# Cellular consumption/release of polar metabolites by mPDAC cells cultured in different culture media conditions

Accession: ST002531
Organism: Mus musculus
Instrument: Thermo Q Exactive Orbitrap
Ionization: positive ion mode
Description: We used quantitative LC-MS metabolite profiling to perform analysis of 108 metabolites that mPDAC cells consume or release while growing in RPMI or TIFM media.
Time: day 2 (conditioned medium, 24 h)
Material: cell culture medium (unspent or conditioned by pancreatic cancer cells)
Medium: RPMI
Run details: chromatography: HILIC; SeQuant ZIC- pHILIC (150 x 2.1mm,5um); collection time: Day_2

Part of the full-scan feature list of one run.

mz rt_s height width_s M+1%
136.105 244 4.7e4 8 -
137.108 244 4.6e4 22 -
128.082 244 4.5e4 17 -
133.073 244 4.4e4 12 -
216.328 244 4.4e4 16 -
281.114 244 4.3e4 13 -
171.079 246 3.8e5 12 -
195.082 246 3.0e5 12 -
347.141 246 1.8e5 11 -
352.033 246 1.5e5 11 -
247.075 246 1.4e5 12 -
245.068 246 1.1e5 14 -
221.142 246 9.2e4 13 -
423.999 246 6.9e4 13 -
224.092 246 6.4e4 8 -
151.087 246 5.7e4 31 -
188.958 246 5.3e4 13 -
518.902 246 5.1e4 48 -
188.445 246 5.1e4 16 -
341.030 246 4.8e4 8 -
128.709 246 4.6e4 20 -
184.731 246 4.5e4 19 -
264.963 246 4.4e4 11 -
137.046 247 2.1e5 16 -
119.072 247 1.4e5 16 -
186.077 247 1.3e5 11 -
194.104 247 9.4e4 17 -
169.098 247 7.1e4 23 -
159.467 247 6.6e4 14 -
350.415 247 6.5e4 14 -
208.134 247 5.2e4 10 -
138.043 247 5.1e4 5 -
437.019 247 4.9e4 17 -
92.482 247 4.5e4 22 -
221.040 247 4.3e4 13 -
170.088 248 5.1e5 12 -
121.040 248 4.2e5 13 -
283.104 248 1.7e5 14 -
170.107 248 1.2e5 11 -
197.081 248 1.1e5 13 -
159.526 248 1.1e5 12 -
638.106 248 9.5e4 18 -
163.089 248 8.6e4 17 -
258.109 248 8.4e4 14 -
662.503 248 7.4e4 18 -
681.483 248 6.6e4 42 -
171.138 248 6.1e4 43 -
256.783 248 5.0e4 20 -
398.233 248 4.8e4 65 -
384.585 248 4.6e4 18 -
506.438 248 4.4e4 11 -
242.114 249 4.4e5 19 18
377.146 249 1.4e5 18 -
170.064 249 1.2e5 13 -
167.082 249 7.4e4 16 -
229.155 249 7.2e4 16 -
205.091 249 7.1e4 17 -
192.135 249 6.8e4 12 -
360.180 249 6.0e4 22 -
233.114 249 6.0e4 16 -
520.510 249 5.8e4 40 -
335.059 249 5.7e4 6 -
362.291 249 4.6e4 50 -
556.443 249 4.6e4 39 -
168.150 250 8.7e4 86 -
238.200 250 4.8e4 58 -
241.094 252 7.5e4 12 -
195.077 252 6.6e4 13 -
258.147 252 6.3e4 14 -
424.065 252 5.5e4 6 -
130.061 252 5.0e4 43 -
326.197 252 4.7e4 51 -
825.714 252 4.6e4 44 -
142.123 252 4.3e4 38 -
240.192 253 7.3e4 23 -
228.233 253 4.8e4 36 -
150.055 254 5.0e5 13 15
136.043 254 1.4e5 95 -
232.155 254 9.7e4 18 -
328.140 255 1.7e5 18 -
176.092 257 1.1e5 21 -
312.131 257 4.9e4 17 -
238.108 258 3.1e5 17 18
165.105 258 1.4e5 13 -
222.113 258 5.4e4 48 -
271.075 259 1.6e5 17 -
245.125 259 8.5e4 17 -
216.160 259 7.7e4 39 -
124.040 259 6.1e4 12 -
104.074 261 5.7e4 16 -
226.129 263 2.9e5 16 -
77.070 263 7.9e4 15 -
209.103 264 2.9e5 15 9
130.050 264 4.4e4 48 -
146.082 265 1.7e5 33 -
218.103 265 5.5e4 23 -
205.074 265 5.1e4 17 -
219.080 265 4.4e4 17 -
219.135 266 1.7e5 17 -
281.202 266 1.0e5 22 -
237.137 266 1.0e5 13 -
231.085 266 6.5e4 13 -
130.066 266 6.1e4 18 -
135.115 267 8.6e4 68 -
247.124 267 6.9e4 13 -
206.082 269 1.1e5 15 -
172.206 269 8.6e4 21 -
283.102 269 5.3e4 12 -
378.072 269 4.8e4 13 -
243.135 269 4.5e4 21 -
283.110 271 1.3e5 12 -
386.101 271 5.7e4 16 -
145.067 271 4.6e4 16 -
181.109 272 6.0e5 15 -
278.138 272 4.5e5 17 -
268.105 272 1.6e5 19 -
281.123 272 5.7e4 17 -
281.116 272 5.5e4 17 -
282.127 274 5.4e5 17 -
387.097 274 2.2e5 17 -
323.175 274 1.0e5 12 -
402.127 274 8.5e4 18 -
163.098 274 7.5e4 15 -
177.124 274 7.5e4 21 -
70.780 274 7.0e4 15 -
198.135 274 4.5e4 24 -
328.131 275 9.9e4 17 -
239.150 275 4.8e4 16 -
172.097 276 1.6e5 22 -
174.113 276 7.7e4 22 -
173.129 276 4.6e4 51 -
183.116 277 6.4e4 16 -
268.151 278 5.3e4 19 -
136.076 280 4.8e4 28 -
512.505 280 4.3e4 38 -
178.108 281 1.5e5 18 -
166.090 283 2.9e5 12 -
250.140 283 1.2e5 17 -
282.166 283 1.2e5 17 -
224.092 283 1.1e5 17 -
258.109 284 4.1e5 16 10
268.143 284 9.6e4 16 -
262.130 284 4.8e4 16 -
276.145 286 1.7e5 22 15
112.051 286 6.7e4 19 -
119.100 286 4.4e4 13 -
141.072 288 1.2e5 12 -
137.069 289 1.0e5 15 -
142.086 289 7.9e4 30 -
141.063 289 4.5e4 13 -
130.098 290 3.0e5 118 -
91.113 290 2.2e5 90 -
324.126 290 1.7e5 17 -
162.105 290 1.4e5 12 -
182.106 290 1.2e5 16 -
327.125 290 9.3e4 18 -
221.093 290 5.1e4 15 -
250.178 290 4.9e4 55 -
159.520 290 4.5e4 17 -
146.093 290 4.4e4 53 -
140.076 292 6.1e5 16 -
136.062 292 4.9e5 13 8
142.076 292 3.1e5 15 -
288.124 292 6.9e4 15 -
234.186 292 4.6e4 59 -
180.066 293 3.6e5 15 11
164.121 295 9.5e4 16 -
258.171 295 7.5e4 16 -
196.066 295 4.7e4 15 -
153.066 295 4.4e4 17 -
206.123 297 2.1e5 18 -
134.027 298 4.8e5 15 -
210.134 299 5.5e5 18 -
120.104 299 3.4e5 6 -
260.161 299 4.5e4 29 -
158.093 301 2.3e5 195 -
104.067 301 5.1e4 17 -
262.125 301 4.8e4 28 -
180.106 303 5.4e4 12 -
522.873 304 6.4e4 26 -
98.071 304 5.0e4 33 -
305.125 305 2.5e5 20 18
211.138 305 1.4e5 23 -
152.057 305 7.8e4 12 -
117.081 306 5.9e5 11 -
146.118 306 3.0e5 23 -
135.067 306 1.1e5 17 -
117.078 306 1.1e5 12 -
157.074 306 7.9e4 16 -
144.928 306 7.2e4 81 -
237.124 306 4.5e4 14 -
261.160 306 4.3e4 33 -
183.116 307 5.9e5 17 -
117.097 307 2.1e5 12 -
117.074 307 1.8e5 8 -
117.095 307 1.4e5 12 -
309.152 307 8.1e4 19 -
753.795 307 5.7e4 7 -
356.221 307 4.9e4 10 -
251.131 309 3.2e5 18 -
117.079 309 2.9e5 10 -
159.524 309 1.1e5 10 -
345.226 309 9.0e4 11 -
165.105 309 6.9e4 29 -
199.170 309 6.6e4 132 -
507.363 309 6.2e4 6 -
125.091 309 5.6e4 42 -
175.099 309 5.4e4 11 -
264.124 309 4.9e4 17 -
139.067 310 4.0e5 17 11
128.954 310 3.5e5 163 -
89.090 310 3.5e5 13 -
454.420 310 2.7e5 16 40
158.112 310 1.9e5 12 -
184.097 310 1.3e5 20 -
220.133 310 1.2e5 29 -
180.094 310 1.0e5 8 -
234.160 310 9.4e4 10 -
172.093 310 8.2e4 23 -
255.145 310 6.9e4 14 -
116.079 311 3.6e5 14 -
202.108 311 2.3e5 22 -
230.145 311 1.1e5 8 -
111.056 311 7.3e4 37 -
424.007 311 5.6e4 12 -
370.155 311 5.2e4 17 -
137.108 311 4.7e4 42 -
228.173 312 4.0e5 18 -
355.217 312 3.0e5 16 -
228.145 312 2.4e5 19 -
336.196 312 1.7e5 11 -
246.115 312 8.0e4 22 -
324.092 312 6.8e4 22 -
502.405 312 5.8e4 12 -
208.109 312 5.5e4 33 -
361.174 313 2.8e5 13 16
177.069 313 1.6e5 17 -
350.122 313 1.3e5 19 -
218.139 313 1.1e5 18 -
292.119 313 7.1e4 19 -
531.291 313 6.0e4 14 -
444.217 313 5.4e4 12 -
540.448 313 5.1e4 39 -
137.046 315 8.8e4 18 -
128.082 315 5.5e4 46 -
291.134 315 5.2e4 8 -
231.153 315 4.5e4 5 -
225.173 315 4.3e4 18 -
156.139 316 6.7e4 84 -
217.119 316 6.4e4 23 -
213.114 316 4.6e4 10 -
405.201 317 6.4e4 14 -
142.117 317 5.6e4 10 -
237.088 317 5.4e4 12 -
234.918 317 5.3e4 75 -
122.097 317 5.0e4 10 -
328.120 317 5.0e4 7 -
292.015 317 4.8e4 29 -
172.110 317 4.6e4 37 -
212.103 318 1.2e5 6 -
316.119 318 9.8e4 25 -
103.087 318 7.4e4 42 -
168.947 319 6.3e4 97 -
138.092 319 4.8e4 71 -
390.322 319 4.7e4 7 -
198.088 321 3.6e5 17 15
153.142 321 3.1e5 17 -
267.078 321 2.8e5 14 -
127.123 321 1.0e5 12 -
553.840 321 8.7e4 8 -
424.038 321 7.9e4 5 -
167.101 321 7.8e4 33 -
253.196 321 5.1e4 12 -
166.105 322 2.9e5 12 -
212.104 322 1.3e5 5 -
173.117 322 6.7e4 37 -
159.464 322 5.6e4 28 -
166.123 322 4.9e4 17 -
227.085 323 6.2e5 16 13
131.091 323 2.4e5 24 -
204.124 323 1.8e5 26 -
348.159 323 1.1e5 18 -
662.502 323 8.3e4 24 -
135.123 323 8.1e4 14 -
191.090 323 7.4e4 17 -
186.113 323 6.7e4 31 -
133.064 323 6.7e4 29 -
364.343 323 6.5e4 30 -
146.093 323 5.7e4 12 -
366.374 323 5.2e4 10 -
287.220 323 5.1e4 42 -
166.098 324 5.8e5 151 -
166.073 324 3.4e5 13 -
298.115 324 1.7e5 18 -
77.039 324 1.1e5 12 -
166.059 324 1.1e5 19 -
335.037 324 8.7e4 7 -
246.171 324 7.1e4 55 -
232.191 324 6.6e4 43 -
212.150 324 6.1e4 58 -
182.082 324 5.9e4 10 -
294.447 324 5.9e4 32 -
386.327 324 5.5e4 64 -
828.733 324 5.4e4 11 -
192.272 324 5.1e4 30 -
280.155 324 5.1e4 12 -
258.182 324 4.7e4 10 -
107.608 324 4.5e4 20 -
98.827 324 4.5e4 8 -
503.422 325 2.0e5 13 -
166.076 325 1.9e5 17 -
159.521 325 1.3e5 20 -
172.076 325 8.1e4 20 -
159.581 325 7.5e4 23 -
300.278 325 7.3e4 17 -
315.159 325 7.3e4 19 -
163.076 325 7.1e4 26 -
411.562 325 5.9e4 30 -
136.097 325 5.9e4 76 -
256.176 325 5.6e4 35 -
214.181 325 5.6e4 88 -
212.165 325 5.2e4 34 -
216.144 325 4.9e4 11 -
74.852 325 4.7e4 12 -
301.950 325 4.5e4 18 -
264.963 325 4.5e4 18 -
75.100 325 4.3e4 12 -
128.108 327 4.8e5 17 -
190.087 327 4.3e5 18 -
131.050 327 4.1e5 16 -
149.060 327 3.9e5 17 -
118.065 327 2.6e5 17 -
137.083 327 1.9e5 14 -
250.043 327 1.2e5 20 -
173.117 327 8.1e4 10 -
523.456 327 7.5e4 13 -
138.066 327 6.6e4 24 -
354.190 327 6.3e4 7 -
167.041 327 6.2e4 10 -
159.464 327 5.9e4 12 -
330.203 327 5.6e4 34 -
133.073 327 5.5e4 36 -
354.286 327 5.3e4 10 -
136.105 327 5.0e4 20 -
115.984 327 4.6e4 12 -
282.183 327 4.4e4 10 -
404.219 328 4.8e5 14 34
144.081 328 2.6e5 14 -
103.054 328 2.6e5 16 -
158.118 328 1.8e5 18 -
638.099 328 1.3e5 18 -
91.054 328 1.3e5 10 -
340.349 328 8.5e4 36 -
523.468 328 6.5e4 28 -
261.048 328 6.1e4 7 -
79.054 328 6.0e4 14 -
469.816 328 5.6e4 19 -
104.062 328 5.4e4 8 -
188.958 328 4.8e4 31 -
184.731 328 4.8e4 35 -
119.328 328 4.6e4 36 -
90.042 328 4.5e4 11 -
125.920 328 4.5e4 12 -
556.443 328 4.5e4 41 -
167.084 329 3.9e5 16 -
210.051 329 2.9e5 18 -
277.167 329 2.1e5 12 -
174.113 329 1.7e5 19 -
244.064 329 1.7e5 14 -
237.137 329 1.4e5 20 -
377.175 329 1.4e5 12 -
135.076 329 1.3e5 18 -
204.107 329 8.4e4 19 -
208.139 329 8.3e4 18 -
107.049 329 7.4e4 17 -
192.139 329 6.2e4 30 -
459.286 329 5.9e4 14 -
284.198 329 5.4e4 14 -
271.397 329 5.1e4 7 -
174.128 329 5.1e4 30 -
218.140 329 4.9e4 8 -
437.019 329 4.6e4 17 -
149.337 329 4.6e4 38 -
152.945 329 4.4e4 40 -
166.107 330 5.5e5 12 -
166.065 330 3.1e5 11 -
166.068 330 3.0e5 10 -
166.102 330 1.3e5 10 -
171.077 330 8.7e4 18 -
335.061 330 8.5e4 8 -
283.166 330 7.7e4 49 -
504.425 330 7.7e4 16 -
424.007 330 7.5e4 12 -
350.415 330 6.9e4 53 -
384.583 330 5.8e4 38 -
162.562 330 5.3e4 10 -
170.118 331 7.9e4 47 -
350.419 331 5.8e4 17 -
164.113 331 5.1e4 28 -
272.152 331 5.1e4 36 -
